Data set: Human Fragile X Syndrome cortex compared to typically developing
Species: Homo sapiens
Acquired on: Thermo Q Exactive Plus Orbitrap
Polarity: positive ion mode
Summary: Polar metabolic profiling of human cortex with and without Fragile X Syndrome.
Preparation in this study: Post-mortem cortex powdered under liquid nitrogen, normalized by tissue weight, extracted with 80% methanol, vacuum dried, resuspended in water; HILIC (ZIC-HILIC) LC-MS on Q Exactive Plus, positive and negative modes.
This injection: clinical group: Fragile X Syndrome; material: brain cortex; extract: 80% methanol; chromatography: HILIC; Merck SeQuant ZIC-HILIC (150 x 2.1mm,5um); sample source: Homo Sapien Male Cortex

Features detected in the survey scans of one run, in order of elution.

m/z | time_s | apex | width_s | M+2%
786.600 | 92 | 1.8e5 | 19 | -
890.656 | 92 | 1.6e5 | 14 | -
752.558 | 92 | 1.4e5 | 20 | -
710.593 | 92 | 1.4e5 | 26 | -
750.943 | 92 | 1.4e5 | 7 | -
706.934 | 92 | 1.1e5 | 20 | -
336.311 | 92 | 8.1e4 | 20 | -
778.955 | 92 | 7.8e4 | 12 | -
872.645 | 92 | 6.5e4 | 12 | -
808.583 | 92 | 6.3e4 | 9 | -
796.584 | 92 | 5.6e4 | 9 | -
852.482 | 93 | 2.3e5 | 12 | -
592.324 | 93 | 1.8e5 | 32 | -
838.467 | 93 | 1.7e5 | 9 | -
421.317 | 93 | 1.7e5 | 29 | -
344.262 | 93 | 1.4e5 | 23 | -
557.287 | 93 | 9.6e4 | 23 | -
954.514 | 93 | 9.6e4 | 12 | -
610.335 | 93 | 8.7e4 | 30 | -
363.289 | 93 | 7.8e4 | 22 | -
632.402 | 93 | 7.7e4 | 22 | -
780.589 | 93 | 7.7e4 | 13 | -
81.289 | 93 | 7.7e4 | 22 | -
319.284 | 93 | 6.4e4 | 17 | -
728.559 | 93 | 6.1e4 | 13 | -
508.545 | 93 | 5.8e4 | 10 | -
539.277 | 93 | 4.7e4 | 10 | -
81.618 | 93 | 4.2e4 | 7 | -
401.283 | 95 | 9.1e4 | 23 | -
819.287 | 95 | 7.3e4 | 16 | -
568.340 | 95 | 5.1e4 | 7 | -
385.273 | 96 | 2.6e5 | 28 | -
511.303 | 96 | 1.1e5 | 22 | -
415.211 | 96 | 7.8e4 | 13 | -
299.314 | 96 | 6.0e4 | 15 | -
339.289 | 98 | 5.0e5 | 26 | -
73.026 | 98 | 4.0e5 | 9 | -
594.582 | 98 | 3.6e5 | 17 | -
454.155 | 98 | 2.9e5 | 12 | -
756.634 | 98 | 2.6e5 | 19 | 30
566.551 | 98 | 2.3e5 | 22 | -
282.279 | 98 | 2.2e5 | 29 | -
232.040 | 98 | 1.8e5 | 7 | -
303.232 | 98 | 1.2e5 | 14 | -
311.258 | 98 | 1.1e5 | 26 | -
236.028 | 98 | 1.1e5 | 22 | -
73.137 | 98 | 9.2e4 | 9 | -
73.025 | 98 | 8.8e4 | 9 | -
314.277 | 98 | 7.6e4 | 19 | -
493.292 | 98 | 6.4e4 | 16 | -
601.335 | 99 | 5.5e5 | 32 | -
284.295 | 99 | 2.9e5 | 36 | -
280.263 | 99 | 2.4e5 | 26 | -
480.308 | 99 | 2.1e5 | 26 | -
759.636 | 99 | 2.0e5 | 39 | -
304.175 | 99 | 1.7e5 | 22 | -
466.329 | 99 | 1.6e5 | 27 | -
918.687 | 99 | 1.1e5 | 29 | -
574.314 | 99 | 1.0e5 | 22 | -
401.341 | 99 | 9.9e4 | 19 | -
299.258 | 99 | 8.8e4 | 17 | -
344.279 | 99 | 7.8e4 | 17 | -
179.034 | 99 | 6.4e4 | 14 | -
336.326 | 99 | 6.2e4 | 13 | -
533.287 | 99 | 6.2e4 | 14 | -
596.596 | 99 | 5.5e4 | 12 | -
548.540 | 101 | 4.8e5 | 22 | -
576.571 | 101 | 4.6e5 | 19 | -
168.069 | 101 | 3.0e5 | 9 | -
243.185 | 101 | 2.1e5 | 32 | -
337.273 | 101 | 2.0e5 | 22 | -
738.624 | 101 | 1.7e5 | 23 | -
288.199 | 101 | 1.2e5 | 14 | -
362.277 | 101 | 1.2e5 | 22 | -
298.274 | 101 | 1.2e5 | 25 | -
281.247 | 101 | 1.2e5 | 17 | -
196.060 | 101 | 8.4e4 | 16 | -
348.202 | 101 | 8.3e4 | 17 | -
213.138 | 101 | 7.6e4 | 9 | -
330.264 | 101 | 7.4e4 | 13 | -
860.313 | 101 | 7.2e4 | 7 | -
276.096 | 101 | 6.8e4 | 14 | -
214.071 | 101 | 6.3e4 | 7 | -
108.045 | 101 | 4.5e4 | 13 | -
204.087 | 102 | 4.7e5 | 25 | -
296.258 | 102 | 4.2e5 | 25 | -
526.314 | 102 | 4.1e5 | 27 | -
524.298 | 102 | 3.3e5 | 22 | 45
138.055 | 102 | 3.3e5 | 28 | -
186.076 | 102 | 3.1e5 | 28 | -
313.273 | 102 | 2.8e5 | 28 | -
279.232 | 102 | 2.8e5 | 19 | -
295.227 | 102 | 2.6e5 | 20 | -
558.561 | 102 | 2.3e5 | 10 | -
530.529 | 102 | 2.3e5 | 9 | -
297.242 | 102 | 2.1e5 | 19 | -
272.258 | 102 | 1.6e5 | 26 | -
126.055 | 102 | 1.5e5 | 39 | -
924.503 | 102 | 1.5e5 | 9 | -
947.523 | 102 | 1.4e5 | 25 | -
270.279 | 102 | 1.2e5 | 29 | -
263.237 | 102 | 9.7e4 | 16 | -
103.723 | 102 | 8.9e4 | 12 | -
167.034 | 102 | 7.5e4 | 16 | -
103.778 | 102 | 7.5e4 | 7 | -
464.313 | 102 | 6.5e4 | 13 | -
314.269 | 102 | 6.5e4 | 19 | -
900.676 | 102 | 6.3e4 | 22 | -
232.081 | 102 | 5.6e4 | 7 | -
335.185 | 102 | 5.3e4 | 7 | -
341.305 | 104 | 3.5e5 | 30 | -
621.303 | 104 | 1.6e5 | 23 | -
277.216 | 104 | 1.6e5 | 22 | -
286.238 | 104 | 1.3e5 | 26 | -
278.248 | 104 | 1.1e5 | 27 | -
370.259 | 104 | 9.0e4 | 14 | -
485.333 | 104 | 8.2e4 | 16 | -
291.195 | 104 | 7.3e4 | 16 | -
378.265 | 104 | 6.9e4 | 16 | -
159.065 | 104 | 6.7e4 | 9 | -
242.248 | 104 | 6.5e4 | 25 | -
361.273 | 105 | 4.0e5 | 26 | -
482.324 | 105 | 3.9e5 | 27 | -
246.152 | 105 | 2.8e5 | 12 | -
454.292 | 105 | 2.8e5 | 23 | -
294.243 | 105 | 2.2e5 | 25 | -
544.340 | 105 | 2.0e5 | 29 | -
256.263 | 105 | 1.9e5 | 36 | -
167.070 | 105 | 1.6e5 | 23 | -
314.142 | 105 | 1.6e5 | 17 | -
502.293 | 105 | 1.5e5 | 23 | -
293.212 | 105 | 1.3e5 | 16 | -
345.274 | 105 | 1.3e5 | 14 | -
214.216 | 105 | 1.2e5 | 25 | -
253.216 | 105 | 9.7e4 | 27 | -
299.200 | 105 | 8.9e4 | 16 | -
309.227 | 105 | 8.4e4 | 13 | -
438.297 | 105 | 8.4e4 | 22 | -
168.066 | 105 | 7.9e4 | 17 | -
910.487 | 105 | 7.4e4 | 6 | -
296.131 | 105 | 7.1e4 | 22 | -
316.284 | 105 | 6.4e4 | 22 | -
317.102 | 105 | 6.3e4 | 7 | -
228.232 | 106 | 3.9e5 | 30 | -
555.293 | 106 | 2.8e5 | 22 | -
338.142 | 106 | 2.2e5 | 13 | -
317.211 | 106 | 2.2e5 | 23 | -
232.137 | 106 | 1.9e5 | 9 | -
266.139 | 106 | 1.2e5 | 23 | -
303.086 | 106 | 1.1e5 | 12 | -
603.293 | 106 | 1.1e5 | 26 | -
271.154 | 106 | 1.0e5 | 16 | -
326.163 | 106 | 9.7e4 | 20 | -
289.158 | 106 | 9.1e4 | 7 | -
565.313 | 106 | 7.8e4 | 16 | -
311.221 | 106 | 7.6e4 | 16 | -
244.227 | 106 | 7.5e4 | 22 | -
253.180 | 106 | 6.7e4 | 9 | -
309.206 | 106 | 6.3e4 | 12 | -
936.016 | 106 | 5.4e4 | 12 | -
313.237 | 106 | 5.4e4 | 12 | -
184.073 | 108 | 3.3e5 | 35 | -
246.116 | 108 | 1.3e5 | 12 | -
573.304 | 108 | 1.2e5 | 22 | -
315.195 | 108 | 1.0e5 | 17 | -
221.153 | 108 | 9.0e4 | 14 | -
249.148 | 108 | 8.2e4 | 22 | -
191.179 | 108 | 8.1e4 | 20 | -
332.279 | 108 | 8.1e4 | 23 | -
272.222 | 108 | 6.8e4 | 12 | -
813.683 | 108 | 6.6e4 | 16 | -
233.190 | 108 | 6.4e4 | 17 | -
258.116 | 109 | 5.7e5 | 12 | -
113.060 | 109 | 4.3e5 | 22 | -
292.202 | 109 | 4.1e5 | 17 | -
272.185 | 109 | 2.0e5 | 12 | -
209.154 | 109 | 1.0e5 | 22 | -
581.308 | 109 | 9.6e4 | 22 | -
292.227 | 109 | 8.8e4 | 22 | -
197.154 | 109 | 8.1e4 | 16 | -
357.206 | 109 | 8.0e4 | 9 | -
308.222 | 109 | 8.0e4 | 16 | -
140.011 | 109 | 7.8e4 | 13 | -
251.200 | 109 | 7.5e4 | 27 | -
151.148 | 109 | 7.2e4 | 12 | -
254.211 | 109 | 7.1e4 | 7 | -
545.343 | 109 | 7.1e4 | 22 | -
386.253 | 109 | 6.7e4 | 12 | -
117.070 | 109 | 6.7e4 | 19 | -
312.201 | 109 | 6.6e4 | 6 | -
233.153 | 109 | 5.2e4 | 9 | -
251.128 | 111 | 5.1e5 | 12 | -
235.133 | 111 | 3.5e5 | 20 | -
200.201 | 111 | 2.7e5 | 23 | -
195.102 | 111 | 2.5e5 | 19 | -
335.221 | 111 | 2.2e5 | 25 | -
195.138 | 111 | 2.1e5 | 22 | -
214.180 | 111 | 1.8e5 | 19 | -
301.216 | 111 | 1.8e5 | 20 | -
520.340 | 111 | 1.7e5 | 27 | -
388.226 | 111 | 1.7e5 | 13 | -
219.174 | 111 | 1.7e5 | 26 | -
319.227 | 111 | 1.7e5 | 23 | -
137.060 | 111 | 1.6e5 | 25 | -
211.109 | 111 | 1.6e5 | 9 | -
191.143 | 111 | 1.5e5 | 23 | -
177.127 | 111 | 1.4e5 | 22 | -
211.133 | 111 | 1.4e5 | 22 | -
153.091 | 111 | 1.3e5 | 30 | -
179.143 | 111 | 1.3e5 | 20 | -
218.121 | 111 | 1.3e5 | 9 | -
147.080 | 111 | 1.2e5 | 36 | -
151.112 | 111 | 1.1e5 | 25 | -
351.216 | 111 | 1.1e5 | 22 | -
337.237 | 111 | 1.1e5 | 12 | -
175.148 | 111 | 9.2e4 | 17 | -
175.112 | 111 | 8.9e4 | 25 | -
251.164 | 111 | 8.1e4 | 20 | -
386.276 | 111 | 8.1e4 | 28 | -
341.211 | 111 | 7.9e4 | 14 | -
342.248 | 111 | 7.8e4 | 9 | -
225.148 | 111 | 7.8e4 | 17 | -
183.138 | 111 | 7.6e4 | 13 | -
211.169 | 111 | 7.5e4 | 14 | -
275.142 | 111 | 6.6e4 | 6 | -
494.324 | 112 | 4.0e5 | 23 | -
97.065 | 112 | 3.0e5 | 17 | -
468.308 | 112 | 2.9e5 | 19 | -
566.264 | 112 | 2.3e5 | 13 | -
316.102 | 112 | 2.3e5 | 17 | -
260.131 | 112 | 2.2e5 | 13 | -
288.253 | 112 | 2.1e5 | 19 | -
334.113 | 112 | 1.7e5 | 10 | -
317.189 | 112 | 1.7e5 | 10 | -
476.307 | 112 | 1.6e5 | 15 | -
205.122 | 112 | 1.5e5 | 13 | -
149.060 | 112 | 1.5e5 | 19 | -
219.138 | 112 | 1.4e5 | 19 | -
272.131 | 112 | 1.4e5 | 10 | -
123.117 | 112 | 1.4e5 | 22 | -
149.096 | 112 | 1.3e5 | 27 | -
107.086 | 112 | 1.3e5 | 30 | -
298.147 | 112 | 1.2e5 | 19 | -
237.148 | 112 | 1.1e5 | 20 | -
193.159 | 112 | 1.1e5 | 19 | -
760.638 | 112 | 1.1e5 | 36 | -
232.100 | 112 | 1.1e5 | 13 | -
483.328 | 112 | 1.0e5 | 29 | -
125.096 | 112 | 1.0e5 | 32 | -
149.132 | 112 | 9.9e4 | 23 | -
161.132 | 112 | 9.3e4 | 22 | -
165.127 | 112 | 9.0e4 | 20 | -
217.122 | 112 | 8.8e4 | 19 | -
359.221 | 112 | 8.4e4 | 19 | -
251.185 | 112 | 8.2e4 | 9 | -
221.117 | 112 | 8.1e4 | 23 | -
235.169 | 112 | 6.4e4 | 20 | -
372.259 | 112 | 5.7e4 | 7 | -
107.049 | 114 | 3.2e5 | 20 | -
121.101 | 114 | 2.1e5 | 22 | -
315.137 | 114 | 1.8e5 | 13 | -
111.081 | 114 | 1.8e5 | 22 | -
281.196 | 114 | 1.8e5 | 12 | -
122.027 | 114 | 1.7e5 | 22 | -
135.117 | 114 | 1.5e5 | 30 | -
105.070 | 114 | 1.4e5 | 27 | -
331.154 | 114 | 1.4e5 | 16 | -
316.157 | 114 | 1.3e5 | 19 | -
99.044 | 114 | 1.3e5 | 16 | -
207.138 | 114 | 1.1e5 | 19 | -
95.050 | 114 | 1.1e5 | 30 | -
201.127 | 114 | 1.0e5 | 17 | -
191.107 | 114 | 9.5e4 | 19 | -
147.117 | 114 | 9.0e4 | 25 | -
371.326 | 114 | 8.8e4 | 17 | -
435.167 | 114 | 8.5e4 | 10 | -
336.201 | 114 | 8.2e4 | 9 | -
125.060 | 114 | 8.1e4 | 16 | -
99.081 | 114 | 7.8e4 | 16 | -
156.042 | 114 | 7.8e4 | 12 | -
158.083 | 114 | 7.4e4 | 12 | -
223.169 | 114 | 7.4e4 | 16 | -
121.065 | 114 | 6.3e4 | 46 | -
349.201 | 114 | 6.2e4 | 16 | -
192.138 | 114 | 5.6e4 | 16 | -
118.065 | 115 | 2.5e5 | 97 | -
139.112 | 115 | 2.2e5 | 20 | -
137.096 | 115 | 1.8e5 | 22 | -
193.122 | 115 | 1.7e5 | 26 | -
328.233 | 115 | 1.6e5 | 13 | -
237.170 | 115 | 1.5e5 | 12 | -
311.206 | 115 | 1.3e5 | 12 | -
139.075 | 115 | 1.2e5 | 35 | -
216.196 | 115 | 9.9e4 | 12 | -
229.143 | 115 | 8.8e4 | 15 | -
240.196 | 115 | 8.1e4 | 7 | -
357.133 | 115 | 7.3e4 | 10 | -
99.092 | 115 | 7.1e4 | 9 | -
159.117 | 115 | 6.3e4 | 13 | -
303.173 | 117 | 2.5e5 | 10 | -
179.107 | 117 | 2.0e5 | 20 | -
169.086 | 117 | 1.8e5 | 17 | -
165.091 | 117 | 1.4e5 | 23 | -
181.122 | 117 | 1.2e5 | 20 | -
257.222 | 117 | 1.1e5 | 10 | -
317.153 | 117 | 1.1e5 | 13 | -
200.165 | 117 | 9.6e4 | 16 | -
223.133 | 117 | 9.4e4 | 19 | -
169.122 | 117 | 9.1e4 | 17 | -
213.148 | 117 | 7.8e4 | 12 | -
269.138 | 117 | 7.3e4 | 10 | -
127.075 | 117 | 7.3e4 | 16 | -
343.295 | 118 | 4.4e5 | 13 | -
203.139 | 118 | 4.1e5 | 9 | -
432.280 | 118 | 3.8e5 | 12 | -
287.142 | 118 | 3.7e5 | 10 | -
155.107 | 118 | 3.2e5 | 12 | -
198.185 | 118 | 3.1e5 | 10 | -
339.137 | 118 | 2.3e5 | 9 | -
240.232 | 118 | 1.7e5 | 27 | -
115.076 | 118 | 1.7e5 | 20 | -
183.102 | 118 | 1.6e5 | 17 | -
133.101 | 118 | 1.5e5 | 48 | -
81.070 | 118 | 1.3e5 | 32 | -
163.148 | 118 | 1.3e5 | 10 | -
272.095 | 118 | 1.2e5 | 13 | -
314.217 | 118 | 1.1e5 | 7 | -
230.248 | 118 | 1.1e5 | 26 | -
167.107 | 118 | 1.1e5 | 26 | -
202.090 | 118 | 1.1e5 | 12 | -
423.288 | 118 | 8.5e4 | 7 | -
274.274 | 118 | 8.1e4 | 26 | -
144.138 | 118 | 7.1e4 | 7 | -
203.107 | 118 | 7.0e4 | 15 | -
131.070 | 118 | 6.5e4 | 15 | -
267.180 | 120 | 4.5e5 | 10 | -
190.090 | 120 | 3.9e5 | 6 | -
95.086 | 120 | 3.1e5 | 26 | -
174.058 | 120 | 2.9e5 | 9 | -
180.175 | 120 | 2.5e5 | 9 | -
208.170 | 120 | 1.9e5 | 7 | -
447.227 | 120 | 1.8e5 | 9 | -
216.105 | 120 | 1.7e5 | 7 | -
141.091 | 120 | 1.6e5 | 22 | -
330.238 | 120 | 1.4e5 | 6 | -
297.191 | 120 | 1.4e5 | 7 | -
151.075 | 120 | 1.0e5 | 33 | -
197.117 | 120 | 1.0e5 | 17 | -
93.070 | 120 | 9.9e4 | 30 | -
179.070 | 120 | 9.9e4 | 13 | -
595.349 | 120 | 9.6e4 | 7 | -
593.332 | 120 | 9.5e4 | 6 | -
360.194 | 120 | 8.7e4 | 13 | -
278.038 | 120 | 7.7e4 | 7 | -
174.149 | 120 | 7.5e4 | 16 | -
342.238 | 121 | 4.4e5 | 9 | -
247.111 | 121 | 3.1e5 | 9 | -
321.019 | 121 | 2.6e5 | 12 | -
371.227 | 121 | 1.5e5 | 13 | -
109.065 | 121 | 1.4e5 | 23 | -
187.144 | 121 | 1.4e5 | 17 | -
323.016 | 121 | 1.4e5 | 14 | -
234.116 | 121 | 1.3e5 | 7 | -
559.344 | 121 | 1.3e5 | 9 | -
362.174 | 121 | 1.1e5 | 7 | -
578.338 | 121 | 1.0e5 | 7 | -
316.223 | 121 | 9.6e4 | 6 | -
142.159 | 121 | 9.5e4 | 9 | -
353.232 | 121 | 8.6e4 | 16 | -
291.137 | 121 | 7.6e4 | 7 | -
189.123 | 121 | 7.3e4 | 10 | -
212.164 | 122 | 5.4e5 | 6 | -
253.164 | 122 | 4.5e5 | 7 | -
103.039 | 122 | 3.6e5 | 7 | -
534.312 | 122 | 3.1e5 | 7 | -
133.032 | 122 | 1.4e5 | 7 | -
184.170 | 122 | 9.6e4 | 26 | -
651.353 | 122 | 8.2e4 | 9 | -
104.053 | 122 | 8.1e4 | 6 | -
121.029 | 124 | 5.4e5 | 9 | -
218.084 | 124 | 5.2e5 | 7 | -
199.108 | 124 | 5.0e5 | 7 | -
209.138 | 124 | 4.8e5 | 12 | -
275.106 | 124 | 4.6e5 | 4 | -
216.159 | 124 | 4.0e5 | 7 | -
453.180 | 124 | 3.5e5 | 6 | -
948.329 | 124 | 3.2e5 | 9 | -
240.142 | 124 | 3.0e5 | 7 | -
233.095 | 124 | 2.2e5 | 7 | -
179.049 | 124 | 1.9e5 | 7 | -
256.081 | 124 | 1.9e5 | 9 | -
583.198 | 124 | 1.9e5 | 9 | -
151.039 | 124 | 1.8e5 | 9 | -
197.044 | 124 | 1.7e5 | 7 | -
132.011 | 124 | 1.7e5 | 20 | -
301.176 | 124 | 1.7e5 | 7 | -
399.260 | 124 | 1.5e5 | 6 | -
318.181 | 124 | 1.5e5 | 10 | -
304.166 | 124 | 1.4e5 | 12 | -
227.128 | 124 | 1.4e5 | 23 | -
